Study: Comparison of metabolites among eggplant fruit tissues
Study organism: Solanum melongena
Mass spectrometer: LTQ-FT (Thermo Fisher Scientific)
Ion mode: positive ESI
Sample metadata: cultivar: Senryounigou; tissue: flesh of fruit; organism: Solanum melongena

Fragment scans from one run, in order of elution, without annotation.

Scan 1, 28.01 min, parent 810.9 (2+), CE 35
1222.6[7%] / 1221.6[15%] / 1165.5[18%] / 1164.5[27%] / 1066.5[9%] / 1065.5[13%] / 794.5[7%] / 793.2[14%] / 788.6[16%] / 787.9[18%] / 738.1[11%] / 737.1[90%] / 736.4[85%] / 727.9[10%] / 722.6[24%] / 681.0[22%] / 680.1[100%] / 666.1[34%]

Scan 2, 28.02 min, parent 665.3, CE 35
647.1[7%] / 646.2[8%] / 629.4[8%] / 628.3[3%] / 474.4[3%] / 473.2[100%] / 472.4[13%] / 456.3[1%] / 455.2[44%] / 454.1[7%] / 449.0[2%] / 439.5[3%] / 437.4[10%] / 436.2[2%] / 419.3[3%] / 411.2[2%] / 299.4[1%] / 257.3[7%]

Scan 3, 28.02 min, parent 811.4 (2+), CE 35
1222.6[8%] / 1221.6[11%] / 1165.7[15%] / 1164.6[26%] / 1066.5[7%] / 1065.5[12%] / 793.3[13%] / 789.1[7%] / 788.1[22%] / 738.0[13%] / 737.1[100%] / 736.3[81%] / 727.8[10%] / 723.4[7%] / 722.6[22%] / 681.2[18%] / 680.1[92%] / 666.1[24%]

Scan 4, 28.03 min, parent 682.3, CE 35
665.0[4%] / 663.8[4%] / 663.2[2%] / 647.3[46%] / 646.5[27%] / 637.7[3%] / 629.3[4%] / 602.0[3%] / 599.3[2%] / 474.3[3%] / 473.2[100%] / 455.2[95%] / 454.5[6%] / 449.1[4%] / 437.3[7%] / 419.2[3%] / 281.3[3%] / 257.2[11%]

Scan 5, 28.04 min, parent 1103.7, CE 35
1085.7[5%] / 1084.7[13%] / 1083.7[25%] / 1045.2[6%] / 1044.5[24%] / 1043.4[35%] / 893.5[7%] / 892.4[8%] / 667.4[12%] / 666.4[35%] / 665.3[100%] / 648.4[10%] / 647.3[19%] / 632.6[5%] / 608.4[5%] / 607.3[13%] / 486.4[12%] / 485.4[8%]

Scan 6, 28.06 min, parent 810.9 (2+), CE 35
1222.6[5%] / 1221.6[6%] / 1166.6[3%] / 1165.6[13%] / 1164.6[18%] / 1066.6[5%] / 1065.5[8%] / 994.5[5%] / 793.4[4%] / 788.1[14%] / 737.6[18%] / 736.7[100%] / 727.8[4%] / 722.6[17%] / 681.0[13%] / 680.1[56%] / 667.1[6%] / 666.1[18%]

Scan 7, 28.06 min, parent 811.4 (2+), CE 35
1222.8[5%] / 1221.7[7%] / 1165.6[12%] / 1164.7[23%] / 1065.6[10%] / 793.6[6%] / 793.0[5%] / 789.1[6%] / 788.2[19%] / 737.6[25%] / 736.6[100%] / 727.8[7%] / 723.2[9%] / 722.4[9%] / 680.6[33%] / 679.9[38%] / 667.1[6%] / 666.1[22%]

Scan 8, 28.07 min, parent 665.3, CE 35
647.2[13%] / 646.4[9%] / 629.6[2%] / 628.9[6%] / 475.2[3%] / 474.1[4%] / 473.2[100%] / 472.5[9%] / 456.2[3%] / 455.3[53%] / 439.0[2%] / 437.5[19%] / 436.5[3%] / 428.3[2%] / 419.4[2%] / 411.2[2%] / 277.1[2%] / 257.4[7%]

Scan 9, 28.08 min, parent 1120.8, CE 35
1103.5[3%] / 1102.6[100%] / 1101.6[10%] / 1084.7[17%] / 1045.6[9%] / 1044.5[35%] / 893.3[10%] / 876.6[3%] / 835.6[3%] / 799.4[3%] / 780.6[4%] / 746.7[3%] / 670.6[5%] / 667.5[7%] / 666.4[37%] / 665.3[34%] / 570.5[6%] / 519.6[3%]

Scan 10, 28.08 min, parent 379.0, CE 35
312.0[27%] / 311.1[15%] / 310.0[100%]

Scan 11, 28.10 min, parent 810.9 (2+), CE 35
1222.6[5%] / 1221.7[10%] / 1166.6[3%] / 1165.6[12%] / 1164.6[21%] / 1066.7[4%] / 1065.6[7%] / 994.5[4%] / 793.3[8%] / 788.3[15%] / 737.6[17%] / 736.6[100%] / 728.0[6%] / 723.1[9%] / 722.4[8%] / 681.1[10%] / 680.1[55%] / 666.2[19%]

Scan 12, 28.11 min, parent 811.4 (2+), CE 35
1222.6[7%] / 1221.6[11%] / 1165.6[16%] / 1164.6[22%] / 1066.6[9%] / 1065.5[13%] / 793.6[14%] / 788.7[15%] / 787.8[16%] / 738.0[9%] / 737.1[100%] / 736.3[89%] / 722.7[25%] / 681.1[10%] / 680.4[46%] / 679.8[37%] / 667.0[7%] / 666.1[23%]

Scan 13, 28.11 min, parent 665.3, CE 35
647.1[36%] / 646.2[7%] / 629.3[22%] / 612.3[4%] / 610.6[3%] / 475.0[9%] / 474.0[5%] / 473.2[100%] / 472.4[15%] / 467.1[4%] / 455.2[62%] / 437.4[25%] / 436.3[4%] / 419.2[7%] / 300.9[4%] / 283.3[7%] / 270.6[4%] / 257.2[7%]

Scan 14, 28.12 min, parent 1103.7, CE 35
1085.8[6%] / 1084.6[15%] / 1083.6[21%] / 1045.6[6%] / 1044.6[16%] / 1043.5[42%] / 893.3[9%] / 892.2[26%] / 859.4[7%] / 667.4[9%] / 666.4[41%] / 665.3[100%] / 648.5[7%] / 647.4[24%] / 632.4[8%] / 607.4[14%] / 486.4[11%] / 485.3[17%]

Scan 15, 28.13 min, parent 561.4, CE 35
545.4[17%] / 544.5[75%] / 543.4[59%] / 525.4[15%] / 502.3[22%] / 456.3[26%] / 455.2[94%] / 438.3[19%] / 437.3[100%] / 420.4[13%] / 419.4[55%] / 409.3[14%] / 293.3[64%] / 276.3[13%] / 275.3[20%] / 251.3[53%] / 229.2[14%] / 192.2[11%]

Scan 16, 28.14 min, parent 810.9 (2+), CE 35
1222.7[11%] / 1221.6[15%] / 1165.6[18%] / 1164.5[30%] / 1066.6[8%] / 1065.5[15%] / 994.5[7%] / 793.1[8%] / 789.1[7%] / 788.1[27%] / 737.2[100%] / 736.4[84%] / 727.9[9%] / 723.5[7%] / 722.7[21%] / 680.6[47%] / 679.8[58%] / 666.1[32%]

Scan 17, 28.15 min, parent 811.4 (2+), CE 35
1222.6[5%] / 1221.7[9%] / 1166.6[4%] / 1165.6[8%] / 1164.6[19%] / 1066.6[5%] / 1065.5[8%] / 793.7[7%] / 793.0[3%] / 788.2[14%] / 737.6[18%] / 736.6[100%] / 727.7[6%] / 722.6[16%] / 681.0[11%] / 680.1[57%] / 666.7[8%] / 665.8[8%]

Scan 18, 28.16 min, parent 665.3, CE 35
647.3[68%] / 646.7[18%] / 646.1[14%] / 629.2[39%] / 611.3[13%] / 475.2[16%] / 474.3[6%] / 473.2[100%] / 472.0[7%] / 455.3[100%] / 454.5[19%] / 437.4[56%] / 429.1[17%] / 419.4[9%] / 301.1[9%] / 283.1[23%] / 273.2[13%] / 271.2[7%]

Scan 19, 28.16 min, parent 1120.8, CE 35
1103.4[5%] / 1102.5[100%] / 1101.4[7%] / 1084.6[21%] / 1044.4[37%] / 1039.5[7%] / 894.5[3%] / 893.5[11%] / 892.8[15%] / 875.3[3%] / 834.5[3%] / 667.4[6%] / 666.4[39%] / 665.3[23%] / 648.4[3%] / 647.5[3%] / 570.9[4%] / 536.1[3%]

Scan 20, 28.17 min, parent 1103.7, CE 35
1084.7[15%] / 1083.7[20%] / 1045.5[7%] / 1044.4[18%] / 1043.4[39%] / 893.4[6%] / 892.5[12%] / 834.4[5%] / 667.3[8%] / 666.4[38%] / 665.3[100%] / 648.5[9%] / 647.4[23%] / 632.4[6%] / 607.3[12%] / 486.3[11%] / 485.4[14%] / 339.2[12%]

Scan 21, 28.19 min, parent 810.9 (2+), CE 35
1222.6[5%] / 1221.6[7%] / 1166.5[4%] / 1165.5[11%] / 1164.6[18%] / 1066.5[4%] / 1065.5[8%] / 994.5[5%] / 793.2[7%] / 788.2[16%] / 737.6[19%] / 736.6[100%] / 723.6[4%] / 722.5[16%] / 681.5[4%] / 680.5[38%] / 679.8[33%] / 666.1[18%]

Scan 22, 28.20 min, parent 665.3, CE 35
647.9[5%] / 647.2[98%] / 646.5[24%] / 629.2[47%] / 611.4[6%] / 475.0[44%] / 473.1[87%] / 455.2[100%] / 437.2[71%] / 429.3[21%] / 419.4[8%] / 418.6[5%] / 409.2[8%] / 301.2[15%] / 285.1[7%] / 283.3[36%] / 273.3[12%] / 271.3[20%]

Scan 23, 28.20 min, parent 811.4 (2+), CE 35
1222.7[4%] / 1221.6[6%] / 1166.6[4%] / 1165.6[11%] / 1164.6[16%] / 1066.5[4%] / 1065.6[7%] / 994.5[5%] / 793.7[6%] / 788.1[16%] / 737.6[22%] / 736.6[100%] / 727.7[8%] / 723.1[7%] / 722.4[9%] / 680.6[32%] / 679.8[32%] / 666.2[16%]

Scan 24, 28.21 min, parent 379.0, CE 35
312.1[30%] / 311.0[12%] / 310.0[100%]

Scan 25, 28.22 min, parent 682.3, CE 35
665.2[74%] / 664.5[24%] / 652.6[5%] / 647.1[100%] / 646.0[9%] / 629.1[32%] / 624.4[7%] / 569.7[9%] / 475.2[65%] / 474.5[9%] / 473.2[65%] / 455.4[47%] / 454.7[16%] / 437.2[10%] / 429.3[15%] / 411.2[11%] / 283.2[24%] / 257.2[6%]

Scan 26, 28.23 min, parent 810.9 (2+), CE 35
1222.7[7%] / 1221.6[9%] / 1166.6[5%] / 1165.5[12%] / 1164.6[18%] / 1066.5[5%] / 1065.5[8%] / 793.8[6%] / 793.0[6%] / 788.2[18%] / 737.6[16%] / 736.7[100%] / 728.1[5%] / 722.7[19%] / 681.1[13%] / 680.0[63%] / 666.6[9%] / 665.8[13%]

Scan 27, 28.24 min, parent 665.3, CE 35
647.1[100%] / 629.3[36%] / 611.4[4%] / 475.1[47%] / 473.1[51%] / 472.5[12%] / 455.2[90%] / 437.2[70%] / 429.2[23%] / 419.3[15%] / 411.5[8%] / 409.5[7%] / 301.2[32%] / 285.3[11%] / 283.2[62%] / 273.3[9%] / 271.2[10%] / 217.2[4%]

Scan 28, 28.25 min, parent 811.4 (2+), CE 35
1222.7[5%] / 1221.6[7%] / 1165.6[13%] / 1164.6[17%] / 1065.6[8%] / 794.0[5%] / 793.1[7%] / 789.2[5%] / 788.1[18%] / 737.7[25%] / 736.7[100%] / 727.7[6%] / 723.7[5%] / 722.7[18%] / 681.1[10%] / 680.1[58%] / 666.6[8%] / 665.9[12%]

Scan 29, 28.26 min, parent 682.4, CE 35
665.6[5%] / 664.9[87%] / 663.2[6%] / 647.2[100%] / 646.4[14%] / 629.5[10%] / 628.9[16%] / 475.0[90%] / 473.3[28%] / 472.6[12%] / 455.3[48%] / 448.7[4%] / 437.4[7%] / 429.1[3%] / 411.5[7%] / 355.1[3%] / 301.3[8%] / 283.2[16%]

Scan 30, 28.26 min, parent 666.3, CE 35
648.2[31%] / 647.2[97%] / 630.3[14%] / 629.3[40%] / 475.9[12%] / 475.1[49%] / 474.3[33%] / 473.1[87%] / 456.3[27%] / 455.2[100%] / 438.3[19%] / 437.2[57%] / 429.3[22%] / 301.2[30%] / 284.2[11%] / 283.2[60%] / 273.3[9%] / 271.2[12%]
